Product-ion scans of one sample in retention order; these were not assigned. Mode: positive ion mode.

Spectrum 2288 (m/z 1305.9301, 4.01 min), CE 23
1) 151.849 : 99
2) 457.524 : 82
3) 611.414 : 100
4) 796.534 : 94
5) 867.152 : 88
6) 977.775 : 91

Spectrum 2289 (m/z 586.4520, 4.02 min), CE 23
1) 93.024 : 85
2) 95.975 : 100
3) 128.916 : 95
4) 220.833 : 88

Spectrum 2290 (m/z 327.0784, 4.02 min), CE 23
1) 56.073 : 22
2) 84.072 : 22
3) 93.860 : 21
4) 160.127 : 22
5) 181.920 : 20
6) 202.066 : 39
7) 218.820 : 21
8) 264.831 : 23
9) 280.715 : 23
10) 284.092 : 24
11) 287.894 : 25
12) 327.078 : 100

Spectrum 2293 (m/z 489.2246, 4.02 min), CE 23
1) 53.923 : 5
2) 61.907 : 5
3) 191.106 : 5
4) 287.789 : 5
5) 296.979 : 6
6) 330.012 : 5
7) 333.277 : 6
8) 418.996 : 7
9) 489.226 : 100

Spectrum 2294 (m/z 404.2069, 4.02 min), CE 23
1) 52.128 : 98
2) 60.825 : 100
3) 67.486 : 81
4) 70.813 : 87
5) 73.340 : 96
6) 75.460 : 88
7) 94.547 : 100
8) 110.217 : 93
9) 112.157 : 96
10) 142.407 : 85
11) 157.553 : 100

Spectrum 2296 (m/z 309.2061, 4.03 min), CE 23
1) 115.117 : 56
2) 154.986 : 58
3) 178.907 : 56
4) 202.066 : 100

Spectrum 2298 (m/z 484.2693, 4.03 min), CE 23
1) 92.071 : 44
2) 96.930 : 39
3) 114.960 : 36
4) 118.091 : 41
5) 228.887 : 43
6) 405.232 : 45
7) 461.504 : 42
8) 484.275 : 100

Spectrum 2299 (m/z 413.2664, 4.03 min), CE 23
1) 109.958 : 13
2) 240.172 : 14
3) 403.980 : 16
4) 413.267 : 100

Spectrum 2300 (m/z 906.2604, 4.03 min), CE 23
1) 107.967 : 90
2) 233.868 : 93
3) 294.360 : 92
4) 417.841 : 93
5) 499.186 : 100

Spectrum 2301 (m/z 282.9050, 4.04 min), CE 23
1) 66.099 : 99
2) 133.002 : 91
3) 137.040 : 100

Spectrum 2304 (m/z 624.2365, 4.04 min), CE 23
1) 92.923 : 55
2) 170.900 : 58
3) 194.126 : 61
4) 239.095 : 61
5) 269.993 : 59
6) 295.105 : 100

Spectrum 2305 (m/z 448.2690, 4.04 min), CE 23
1) 61.354 : 94
2) 81.144 : 79
3) 85.423 : 82
4) 93.238 : 75
5) 104.688 : 98
6) 130.013 : 84
7) 130.785 : 80
8) 177.330 : 81
9) 196.589 : 100

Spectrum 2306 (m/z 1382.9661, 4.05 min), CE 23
1) 202.066 : 74
2) 202.089 : 100
3) 287.960 : 50
4) 406.997 : 54
5) 417.181 : 51
6) 428.650 : 50
7) 805.313 : 54
8) 1235.085 : 57
9) 1343.917 : 56

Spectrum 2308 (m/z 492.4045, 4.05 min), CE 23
1) 82.430 : 80
2) 102.082 : 73
3) 122.467 : 78
4) 128.501 : 89
5) 128.732 : 100
6) 233.577 : 69
7) 247.826 : 77
8) 388.857 : 80

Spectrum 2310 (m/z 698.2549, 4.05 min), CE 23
1) 221.084 : 58
2) 239.094 : 73
3) 295.103 : 100
4) 369.122 : 76
5) 450.497 : 45
6) 522.668 : 47

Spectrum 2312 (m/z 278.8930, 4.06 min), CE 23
1) 80.070 : 100
2) 112.950 : 91
3) 133.867 : 85
4) 211.061 : 99
5) 235.271 : 92

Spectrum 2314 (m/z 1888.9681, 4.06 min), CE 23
1) 150.955 : 90
2) 156.847 : 94
3) 202.929 : 88
4) 269.241 : 80
5) 295.868 : 100
6) 345.452 : 77
7) 636.723 : 98
8) 998.031 : 96
9) 1017.966 : 80
10) 1029.394 : 80
11) 1200.705 : 94
12) 1648.495 : 94

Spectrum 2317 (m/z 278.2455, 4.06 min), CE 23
1) 97.118 : 45
2) 119.902 : 43
3) 202.065 : 67
4) 278.246 : 100

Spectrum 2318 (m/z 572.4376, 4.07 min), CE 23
1) 67.997 : 83
2) 133.086 : 100
3) 150.957 : 68
4) 203.954 : 68
5) 250.118 : 69
6) 362.770 : 99

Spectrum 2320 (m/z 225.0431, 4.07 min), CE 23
1) 139.899 : 32
2) 202.089 : 61
3) 225.043 : 100

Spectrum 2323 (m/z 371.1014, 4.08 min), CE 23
1) 60.023 : 28
2) 62.892 : 27
3) 96.021 : 28
4) 184.084 : 34
5) 355.071 : 100

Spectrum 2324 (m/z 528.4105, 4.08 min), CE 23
1) 63.922 : 91
2) 82.880 : 92
3) 109.978 : 100
4) 145.813 : 95
5) 147.018 : 99
6) 238.035 : 81
7) 243.862 : 93
8) 360.863 : 88
9) 366.366 : 84
10) 500.487 : 86

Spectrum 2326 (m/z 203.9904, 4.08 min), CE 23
1) 50.900 : 17
2) 54.033 : 16
3) 71.017 : 16
4) 80.964 : 18
5) 126.158 : 17
6) 169.898 : 18
7) 187.039 : 21
8) 202.066 : 30
9) 203.990 : 100

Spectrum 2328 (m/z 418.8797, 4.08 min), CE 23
1) 112.152 : 78
2) 164.124 : 74
3) 323.745 : 76
4) 363.170 : 100

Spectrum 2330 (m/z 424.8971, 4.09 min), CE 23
1) 84.965 : 79
2) 87.885 : 82
3) 93.947 : 98
4) 132.106 : 84
5) 228.933 : 94
6) 255.112 : 100
7) 266.265 : 86

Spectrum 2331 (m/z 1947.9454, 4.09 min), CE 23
1) 238.152 : 76
2) 292.150 : 92
3) 309.867 : 86
4) 331.253 : 80
5) 367.049 : 81
6) 388.966 : 74
7) 389.707 : 84
8) 518.236 : 71
9) 595.588 : 83
10) 859.658 : 88
11) 1136.731 : 83
12) 1189.781 : 84
13) 1288.172 : 100

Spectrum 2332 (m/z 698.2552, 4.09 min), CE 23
1) 84.609 : 79
2) 89.020 : 92
3) 93.801 : 94
4) 136.588 : 78
5) 404.972 : 98
6) 621.164 : 100

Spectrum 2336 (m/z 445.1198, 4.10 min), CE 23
1) 65.977 : 48
2) 148.970 : 61
3) 332.278 : 60
4) 359.029 : 100

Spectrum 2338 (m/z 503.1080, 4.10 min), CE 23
1) 89.032 : 24
2) 105.013 : 26
3) 109.978 : 30
4) 167.056 : 38
5) 177.820 : 31
6) 207.794 : 25
7) 218.778 : 27
8) 281.053 : 40
9) 281.077 : 26
10) 299.062 : 100
11) 359.031 : 28
12) 388.685 : 28
13) 415.036 : 68

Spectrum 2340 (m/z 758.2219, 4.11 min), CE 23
1) 80.948 : 5
2) 89.874 : 5
3) 149.045 : 9
4) 167.056 : 10
5) 202.089 : 8
6) 221.085 : 13
7) 225.044 : 11
8) 239.095 : 16
9) 263.239 : 5
10) 281.052 : 30
11) 295.104 : 9
12) 299.062 : 100
13) 325.365 : 5
14) 341.018 : 6
15) 355.070 : 39
16) 359.028 : 31
17) 369.122 : 7
18) 415.036 : 39
19) 429.089 : 56
20) 492.325 : 5
21) 503.108 : 46
22) 612.917 : 5

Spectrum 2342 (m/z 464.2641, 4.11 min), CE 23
1) 61.970 : 62
2) 228.935 : 100
3) 435.057 : 63
4) 461.819 : 64

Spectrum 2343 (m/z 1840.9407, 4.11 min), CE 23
1) 196.170 : 79
2) 218.531 : 81
3) 271.427 : 91
4) 500.451 : 92
5) 909.213 : 98
6) 1230.944 : 98
7) 1724.157 : 100

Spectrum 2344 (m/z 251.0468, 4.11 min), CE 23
1) 51.039 : 10
2) 74.075 : 11
3) 75.044 : 12
4) 135.080 : 32
5) 188.957 : 12
6) 202.066 : 17
7) 251.047 : 100

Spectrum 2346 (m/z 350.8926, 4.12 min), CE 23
1) 90.977 : 100
2) 100.071 : 46
3) 202.089 : 94
4) 211.048 : 58
5) 282.905 : 87

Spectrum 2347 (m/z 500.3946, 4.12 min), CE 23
1) 62.915 : 13
2) 75.884 : 12
3) 87.982 : 13
4) 233.230 : 14
5) 246.835 : 13
6) 247.245 : 13
7) 411.450 : 13
8) 441.891 : 13
9) 453.921 : 13
10) 482.380 : 15
11) 498.704 : 13
12) 500.394 : 100

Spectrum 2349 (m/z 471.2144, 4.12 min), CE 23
1) 79.008 : 13
2) 223.275 : 11
3) 244.145 : 11
4) 286.722 : 12
5) 471.213 : 100

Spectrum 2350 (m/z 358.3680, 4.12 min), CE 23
1) 119.067 : 14
2) 198.865 : 13
3) 224.791 : 14
4) 292.015 : 15
5) 358.368 : 100

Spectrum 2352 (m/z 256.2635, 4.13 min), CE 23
1) 256.263 : 100

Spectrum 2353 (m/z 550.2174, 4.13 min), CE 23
1) 131.160 : 57
2) 202.089 : 100
3) 340.372 : 63
4) 510.187 : 49

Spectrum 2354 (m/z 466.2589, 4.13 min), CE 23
1) 103.961 : 80
2) 202.066 : 100
3) 253.166 : 68
4) 328.148 : 80

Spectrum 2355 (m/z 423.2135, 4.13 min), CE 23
1) 50.197 : 91
2) 53.794 : 99
3) 60.102 : 83
4) 69.763 : 98
5) 75.133 : 99
6) 109.673 : 97
7) 130.561 : 87
8) 149.768 : 83
9) 186.263 : 93
10) 188.367 : 93
11) 210.739 : 94
12) 222.361 : 87
13) 245.286 : 100
14) 405.869 : 89

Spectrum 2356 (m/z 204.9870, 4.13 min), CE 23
1) 77.871 : 11
2) 88.978 : 21
3) 204.987 : 100

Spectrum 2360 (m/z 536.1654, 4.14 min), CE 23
1) 109.129 : 24
2) 123.103 : 32
3) 126.089 : 27
4) 145.082 : 23
5) 178.048 : 23
6) 184.002 : 24
7) 188.009 : 23
8) 281.052 : 34
9) 299.062 : 100
10) 380.165 : 23
11) 415.037 : 30
12) 483.257 : 25

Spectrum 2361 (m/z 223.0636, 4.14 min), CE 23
1) 178.821 : 9
2) 207.033 : 11
3) 223.064 : 100

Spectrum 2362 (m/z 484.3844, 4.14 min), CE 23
1) 107.909 : 57
2) 133.086 : 100
3) 143.846 : 67
4) 147.088 : 71
5) 190.207 : 56
6) 208.837 : 61
7) 230.792 : 66
8) 314.259 : 60

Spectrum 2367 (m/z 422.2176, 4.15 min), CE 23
1) 67.952 : 86
2) 73.902 : 100
3) 90.012 : 78
4) 124.853 : 79
5) 145.011 : 81
6) 156.950 : 77
7) 183.060 : 82
8) 271.016 : 86

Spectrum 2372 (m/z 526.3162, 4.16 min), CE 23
1) 64.826 : 70
2) 95.419 : 71
3) 96.078 : 69
4) 111.710 : 73
5) 170.781 : 71
6) 212.642 : 76
7) 327.201 : 100

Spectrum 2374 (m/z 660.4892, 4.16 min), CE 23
1) 78.078 : 81
2) 97.888 : 71
3) 116.098 : 76
4) 189.980 : 76
5) 201.106 : 74
6) 230.960 : 78
7) 317.897 : 100

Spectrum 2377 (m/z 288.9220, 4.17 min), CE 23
1) 81.988 : 25
2) 90.977 : 76
3) 152.106 : 26
4) 156.066 : 24
5) 161.091 : 23
6) 190.984 : 28
7) 220.935 : 100

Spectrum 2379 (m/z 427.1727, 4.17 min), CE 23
1) 74.090 : 11
2) 74.963 : 11
3) 83.006 : 10
4) 86.108 : 11
5) 113.082 : 13
6) 215.898 : 11
7) 248.191 : 11
8) 255.757 : 12
9) 427.172 : 100

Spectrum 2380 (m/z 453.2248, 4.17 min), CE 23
1) 91.893 : 14
2) 104.052 : 13
3) 397.898 : 15
4) 453.225 : 100

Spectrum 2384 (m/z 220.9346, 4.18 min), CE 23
1) 76.895 : 28
2) 89.942 : 30
3) 90.977 : 100
4) 131.026 : 33
5) 180.097 : 30
6) 193.123 : 38

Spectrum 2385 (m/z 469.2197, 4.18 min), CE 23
1) 76.065 : 16
2) 117.052 : 13
3) 127.077 : 14
4) 140.885 : 15
5) 180.181 : 15
6) 181.191 : 16
7) 246.131 : 14
8) 400.818 : 16
9) 414.710 : 14
10) 469.219 : 100

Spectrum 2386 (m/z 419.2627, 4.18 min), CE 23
1) 80.046 : 41
2) 87.995 : 56
3) 90.033 : 40
4) 186.776 : 48
5) 250.868 : 42
6) 363.171 : 100

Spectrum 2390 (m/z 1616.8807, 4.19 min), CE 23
1) 160.314 : 71
2) 181.124 : 76
3) 298.824 : 78
4) 400.466 : 73
5) 1143.405 : 100

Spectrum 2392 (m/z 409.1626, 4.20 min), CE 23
1) 54.757 : 13
2) 59.247 : 16
3) 59.576 : 16
4) 72.346 : 15
5) 73.481 : 14
6) 80.225 : 15
7) 80.848 : 15
8) 83.569 : 14
9) 94.256 : 21
10) 112.881 : 14
11) 113.812 : 16
12) 130.629 : 15
13) 142.112 : 14
14) 162.532 : 13
15) 352.593 : 16
16) 409.162 : 100

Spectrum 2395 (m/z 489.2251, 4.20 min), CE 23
1) 57.931 : 5
2) 61.992 : 5
3) 86.872 : 4
4) 88.041 : 4
5) 195.973 : 5
6) 304.894 : 4
7) 406.067 : 5
8) 489.225 : 100

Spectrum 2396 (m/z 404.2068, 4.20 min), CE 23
1) 51.950 : 95
2) 76.107 : 79
3) 91.985 : 80
4) 141.039 : 88
5) 182.118 : 78
6) 193.188 : 77
7) 390.260 : 100

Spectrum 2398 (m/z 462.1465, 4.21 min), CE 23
1) 62.996 : 98
2) 75.969 : 80
3) 93.072 : 83
4) 132.905 : 100
5) 260.745 : 88

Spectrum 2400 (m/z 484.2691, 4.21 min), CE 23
1) 67.905 : 32
2) 115.965 : 34
3) 124.048 : 33
4) 327.884 : 32
5) 484.275 : 100

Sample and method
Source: Homo sapiens
Mass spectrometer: Thermo Orbitrap Exploris 240
Study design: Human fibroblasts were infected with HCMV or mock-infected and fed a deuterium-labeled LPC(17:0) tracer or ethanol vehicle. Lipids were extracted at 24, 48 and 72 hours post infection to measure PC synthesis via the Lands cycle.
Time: 48 hours post infection
Treatment: HCMV infection (TB40/E-GFP)
Material: cultured fibroblast cells
Strain: HFF-hTERT fibroblasts
This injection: chromatography: Reversed phase; Phenomenex Kinetex C18 (100 x 2.1mm,2.6um)
Title: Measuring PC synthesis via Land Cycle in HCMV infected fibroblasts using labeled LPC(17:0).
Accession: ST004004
